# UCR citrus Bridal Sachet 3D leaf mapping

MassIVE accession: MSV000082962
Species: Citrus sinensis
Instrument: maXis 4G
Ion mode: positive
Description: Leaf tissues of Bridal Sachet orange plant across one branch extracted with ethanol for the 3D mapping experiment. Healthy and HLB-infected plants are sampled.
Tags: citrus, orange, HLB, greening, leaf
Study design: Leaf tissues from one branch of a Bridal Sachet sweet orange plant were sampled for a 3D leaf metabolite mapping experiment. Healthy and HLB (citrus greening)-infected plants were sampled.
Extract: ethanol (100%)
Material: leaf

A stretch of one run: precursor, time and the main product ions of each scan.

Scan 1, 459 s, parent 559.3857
strong (>30%): 89.0552 133.0848 165.0887 233.1895 277.2180 447.2601 559.3889
medium (5-30%): 121.0647 147.0780 177.1096 209.1160 221.1410 321.2401 448.2621

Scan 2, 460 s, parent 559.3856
strong (>30%): 133.0842 177.1138 277.2179 447.2594 559.3893
medium (5-30%): 89.0574 121.0628 134.0869 165.0894 175.0949 233.1909 253.1438 321.2504 448.2609

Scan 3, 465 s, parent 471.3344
strong (>30%): 359.2071 471.3373
medium (5-30%): 89.0539 147.0793 168.8814 209.1211 233.1885 276.1610 277.2193 282.1434 330.1194 360.2065 400.2368 406.2301

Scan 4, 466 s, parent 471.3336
strong (>30%): 89.0568 133.0856 359.2104 471.3375
medium (5-30%): 149.0961 165.0878 209.1237 233.1891 271.1511 277.2179 315.1811 383.1750 387.1470 408.7512

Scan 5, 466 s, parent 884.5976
strong (>30%): 884.5979
medium (5-30%): 89.0577 121.0630 133.0837 134.0858 167.0916 177.1103 234.1936 277.2153 278.2263 361.2285 655.3637 867.5907 868.5551

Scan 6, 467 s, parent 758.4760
strong (>30%): 758.4763
medium (5-30%): 243.1215 287.1458 754.5217 755.5170
weak (<5%): 147.1140 152.1149 181.0876 375.1848 507.2792 524.2711 539.3892 540.3713 756.5414

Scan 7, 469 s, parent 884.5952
strong (>30%): 233.1905 884.5931
medium (5-30%): 119.0827 130.9945 145.1040 165.0910 175.0983 177.1035 265.1353 277.2202 372.2603 773.4223 867.5615 868.5765

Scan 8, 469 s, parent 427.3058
strong (>30%): 315.1830 427.3102
medium (5-30%): 89.0557 94.0672 109.1033 119.0900 133.0841 150.9611 165.0912 177.1159 209.0140 332.1245 354.9317 365.2284

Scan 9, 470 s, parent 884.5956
strong (>30%): 884.5930
medium (5-30%): 79.0514 87.0408 88.0427 89.0541 121.0619 133.0835 147.0793 157.0423 175.1077 177.1111 259.2053 275.2002 277.2209

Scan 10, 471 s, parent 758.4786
strong (>30%): 758.4752
medium (5-30%): 199.0935 754.5296
weak (<5%): 185.0760 246.1094 289.1216 301.2034 375.1980 419.2329 463.2501 507.2906 645.3582 685.3934 755.5348

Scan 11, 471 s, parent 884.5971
strong (>30%): 884.5991
medium (5-30%): 89.0564 120.0496 133.0941 145.0222 149.1030 167.1126 214.9691 233.1891 235.1314 278.2227 317.2092 384.9586 683.3255

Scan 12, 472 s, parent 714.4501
strong (>30%): 714.4510
medium (5-30%): 710.5043 711.5081
weak (<5%): 155.0659 171.0577 215.0882 238.8970 243.1227 271.1461 287.1478 301.1603 361.2312 391.1925 430.0919

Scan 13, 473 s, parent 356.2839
strong (>30%): 165.0915 227.1282 275.2034
medium (5-30%): 105.0701 109.1003 121.0601 140.0798 161.1260 181.1203 182.0870 207.1368 303.2351 320.6873 321.2373

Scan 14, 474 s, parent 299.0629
strong (>30%): 299.0630
medium (5-30%): 119.0759 133.0873 176.0999 194.9901 202.9594 228.9277 239.9531 266.0211 266.9955 268.9940 281.0179 283.0287 286.0078

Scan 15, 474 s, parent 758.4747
strong (>30%): 758.4767
medium (5-30%): 287.1425 420.2188 685.3804 754.5228
weak (<5%): 233.1883 246.1064 271.1559 289.1766 331.1681 348.2037 419.2211 508.2920 755.5185

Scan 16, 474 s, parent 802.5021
strong (>30%): 802.5071
medium (5-30%): 89.0575 523.2618 798.5471
weak (<5%): 87.0385 121.0637 140.0714 235.2006 236.1993 290.1407 464.2873 729.4004 770.5652 799.5344

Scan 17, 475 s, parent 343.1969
strong (>30%): 343.1985
medium (5-30%): 145.0133 167.0205 174.0069 175.0786 179.0857 195.0217 221.1337 240.9269 243.0084 262.0883 292.9132 307.1514 314.1529

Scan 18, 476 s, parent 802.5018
strong (>30%): 802.5012
medium (5-30%): 463.2464 798.5493
weak (<5%): 199.0944 227.1266 349.1071 375.2144 423.3018 446.8113 463.2926 729.4003 781.5393 782.5435 799.5323

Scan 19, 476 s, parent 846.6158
strong (>30%): 842.5492 842.5894 846.6222
medium (5-30%): 117.0868 305.0085 313.2860 356.8429 607.5083 747.2650 789.4647 807.9802 809.0345 838.0183 843.5565

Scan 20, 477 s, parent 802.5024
strong (>30%): 802.5072
medium (5-30%): 551.3080 798.5334 799.5574
weak (<5%): 113.0998 127.0328 150.0636 183.1017 211.1366 228.1348 277.2071 453.3087 523.2645 799.0503

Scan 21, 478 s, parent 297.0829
strong (>30%): 225.0401 266.9950 268.0031 283.0319
medium (5-30%): 149.1314 153.0881 224.1640 227.0511 233.0028 263.1236 265.0146 269.0004 281.0196 281.0552

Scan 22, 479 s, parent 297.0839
strong (>30%): 225.0467 248.9891 267.0007 281.0493 282.0505 283.0317 284.0422 297.0809
medium (5-30%): 109.1051 195.9971 223.0707 227.0260 249.9946 267.9995

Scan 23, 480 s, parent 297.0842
strong (>30%): 161.0643 225.0408 227.0615 266.9981 270.0266 283.0282 285.0204 288.0260
medium (5-30%): 150.0581 209.0148 221.1891 223.0210 279.2381 289.0273

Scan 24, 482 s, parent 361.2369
strong (>30%): 361.2386
medium (5-30%): 248.1060 359.2204
weak (<5%): 163.0272 182.9112 233.0127 233.0715 243.1434 259.9644 286.9195 332.0993 343.2464 350.2034 359.1125

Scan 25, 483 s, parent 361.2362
strong (>30%): 361.2381
medium (5-30%): 228.9090 247.0831 256.9316 267.1114 317.1007 321.9929 326.0662
weak (<5%): 175.1411 300.1218

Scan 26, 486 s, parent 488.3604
strong (>30%): 359.2068 471.3335 488.3626
medium (5-30%): 89.0561 121.0615 133.0846 147.0813 165.0912 233.1889 277.2199 321.2442 360.2105 472.3414 473.3428

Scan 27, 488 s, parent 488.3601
strong (>30%): 359.2107 471.3321 488.3625
medium (5-30%): 89.0556 121.0620 133.0872 147.0789 165.0953 177.1102 233.1911 277.2224 321.2385 360.2146 472.3410

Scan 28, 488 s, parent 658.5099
strong (>30%): 175.1310 655.3190 656.3077 658.5123
medium (5-30%): 101.0578 117.0916 149.0970 159.1375 286.9595 535.2417 556.1708 586.2579 595.2545 641.4656

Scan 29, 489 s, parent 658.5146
strong (>30%): 133.0851 658.5132
medium (5-30%): 89.0544 100.0851 115.0753 117.0902 121.0983 233.1792 407.3055 535.2248 567.1310 655.3108 655.3605 656.3185

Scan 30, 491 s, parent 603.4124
strong (>30%): 133.0829 177.1145 603.4189
medium (5-30%): 87.0407 89.0548 91.0369 233.1931 234.1971 239.1678 277.2167 284.0385 321.2375 450.9798 531.9012

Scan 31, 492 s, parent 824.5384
strong (>30%): 824.5389
medium (5-30%): 89.0577 133.0815 165.0920 177.1110 184.0937 220.9304 233.1915 443.3347 609.2749 643.4444 669.1414 744.2627 787.3964

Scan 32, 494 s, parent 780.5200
strong (>30%): 233.1900 277.2242 780.5151
medium (5-30%): 87.0436 89.0523 131.0670 133.0985 177.1131 218.9865 248.2165 694.0098 777.4998 778.4626 778.5051

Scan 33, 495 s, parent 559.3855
strong (>30%): 91.0513 133.0855 177.1111 447.2672 559.3913
medium (5-30%): 87.0399 89.0534 147.0725 165.0918 221.1512 233.1953 277.2150 278.2239 321.2410

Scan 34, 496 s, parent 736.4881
strong (>30%): 133.0808 233.1869 736.4821
medium (5-30%): 87.0383 89.0591 165.0894 175.0965 221.1449 235.1345 277.2180 278.2215 307.1822 309.1817 733.4670

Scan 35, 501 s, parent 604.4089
strong (>30%): 277.2231 604.4052
medium (5-30%): 89.0536 113.1331 133.0846 165.0904 177.1282 221.1411 233.1925 249.1353 278.2172 321.2420 491.2464 491.2938

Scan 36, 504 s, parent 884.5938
strong (>30%): 884.5983
medium (5-30%): 89.0548 133.0872 163.1586 165.0877 175.0985 191.1384 233.1878 234.1916 318.0030 430.0179 521.3370 688.7070 817.3650

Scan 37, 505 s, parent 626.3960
strong (>30%): 626.3964
medium (5-30%): 89.0530 375.1963
weak (<5%): 152.0830 171.0634 172.0682 177.1094 177.1290 179.1298 199.0892 215.0899 257.2537 288.1541 553.3145

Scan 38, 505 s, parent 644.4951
strong (>30%): 133.0856 177.1130 277.2166 642.3761 644.5022
medium (5-30%): 133.0670 403.2302 446.7831 451.3336 535.3134 627.4628 628.4721 629.5040 641.3660

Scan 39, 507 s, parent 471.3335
strong (>30%): 89.0565 121.0662 133.0818 233.1899 277.2103 315.1586 315.1852 359.1991 451.3681 471.3359
medium (5-30%): 147.0744 165.0896 455.3044 464.8152

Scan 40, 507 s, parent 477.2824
strong (>30%): 477.2831
medium (5-30%): 146.1107 467.3027 474.3442 475.2818
weak (<5%): 98.0502 172.9458 174.0878 209.1555 232.1245 235.1824 411.2279 474.1944 475.3528

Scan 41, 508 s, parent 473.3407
strong (>30%): 473.3476
medium (5-30%): 89.0567 121.0595 177.1098 233.1939 277.2229 282.1876 315.1883 359.2096 471.3307
weak (<5%): 147.0768 321.2424 400.2555 427.3088

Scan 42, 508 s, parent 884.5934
strong (>30%): 884.6015
medium (5-30%): 89.0580 95.0312 133.0861 134.0885 147.0791 209.1156 237.1275 250.9080 267.1595 277.2153 291.2086 801.4808 867.5721

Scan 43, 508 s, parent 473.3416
strong (>30%): 473.3457
medium (5-30%): 89.0560 121.0611 133.0822 146.1053 165.0902 177.1087 210.1198 233.1943 277.2153 315.1876 359.2128 454.3778 471.3290

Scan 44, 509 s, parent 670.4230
strong (>30%): 670.4233
medium (5-30%): 155.0657 199.0933
weak (<5%): 89.0575 186.9086 232.0916 280.0724 324.2629 435.2230 641.1660 649.4514 650.4510 667.4692 668.1204

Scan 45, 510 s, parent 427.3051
strong (>30%): 133.0828 233.1922 315.1757 427.3103
medium (5-30%): 157.0854 209.1098 227.1405 264.2050 271.1563 272.1607 299.1543 316.1902 356.2187 407.3235

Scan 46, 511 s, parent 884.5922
strong (>30%): 884.5938
medium (5-30%): 133.0890 175.0986 177.1118 214.1349 219.1258 277.2137 463.1934 482.2826 545.2277 556.8658 618.0376 867.5815 880.5545

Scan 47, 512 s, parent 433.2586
strong (>30%): 433.2612
medium (5-30%): 89.0543 170.0439 227.1105 237.1503 242.0842 242.9587 278.9714 291.2225 292.8981 321.1135 363.9538 431.2516 431.7531

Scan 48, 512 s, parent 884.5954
strong (>30%): 884.5953
medium (5-30%): 107.0690 115.0721 117.0639 133.0858 163.1113 233.1948 284.1513 316.1250 370.7069 381.0050 542.4045 545.2181 708.6287

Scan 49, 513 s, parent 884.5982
strong (>30%): 884.6009
medium (5-30%): 114.0843 145.0559 221.1223 233.1922 277.2165 278.1123 303.2330 321.2342 465.1948 494.3979 550.9160 795.8389 867.5857

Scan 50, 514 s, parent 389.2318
strong (>30%): 389.2315
medium (5-30%): 174.0722 350.0485 358.2253 387.2251 387.7249
weak (<5%): 133.0872 165.0926 185.1210 223.0654 251.9986 301.8298 313.0670 321.1166

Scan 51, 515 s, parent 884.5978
strong (>30%): 884.5895
medium (5-30%): 97.1003 168.1089 182.9723 217.1562 233.1890 271.1763 277.2151 303.9427 341.1935 525.0470 707.6240 711.6853 867.5589

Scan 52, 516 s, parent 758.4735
strong (>30%): 758.4747
medium (5-30%): 188.0712 303.1483 331.1730 685.3734
weak (<5%): 235.1918 258.1507 259.1156 287.1464 423.8027 461.9577 507.2774 754.5093 755.5244

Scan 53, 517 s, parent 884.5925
strong (>30%): 277.2173 884.5997
medium (5-30%): 89.0551 133.0836 162.0975 191.1083 353.2211 481.2780 482.0404 738.3804 838.5720 868.5769 881.5789 882.5657

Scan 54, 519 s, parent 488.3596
strong (>30%): 359.2089 471.3346 488.3619
medium (5-30%): 89.0564 121.0630 133.0835 147.0789 165.0898 209.1162 233.1925 253.1435 277.2162 360.2112 472.3349

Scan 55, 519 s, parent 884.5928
strong (>30%): 884.6011
medium (5-30%): 89.0555 115.0742 177.1049 177.1232 233.1892 265.1634 277.2131 463.1918 468.3761 507.3716 601.1878 801.4223 867.5443

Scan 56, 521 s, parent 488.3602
strong (>30%): 359.2064 471.3321 488.3622
medium (5-30%): 89.0557 121.0628 133.0833 165.0913 177.1126 233.1859 277.2176 321.2496 360.2078 472.3405
weak (<5%): 209.1072

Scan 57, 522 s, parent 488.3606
strong (>30%): 359.2089 471.3339 472.3362 488.3617
medium (5-30%): 89.0562 121.0617 133.0833 165.0862 177.1078 209.1156 233.1920 277.2198 360.2128 473.3412

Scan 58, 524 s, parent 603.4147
strong (>30%): 89.0579 133.0848 233.1898 277.2118 603.4188
medium (5-30%): 97.0961 121.0611 131.0694 149.0999 177.0913 177.1126 266.1719 309.1907 491.2877

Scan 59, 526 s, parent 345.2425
strong (>30%): 345.2412
medium (5-30%): 89.0544 293.1316 343.1010 343.1957 343.6943
weak (<5%): 187.8850 203.0547 222.9187 227.0429 228.0434 234.0857 251.0809

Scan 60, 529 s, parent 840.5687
strong (>30%): 840.5701
medium (5-30%): 233.1963 823.5364 823.6111 824.5411
weak (<5%): 121.0616 133.0885 233.1760 234.1938 277.2124 291.1865 453.3202 687.1426 707.4047
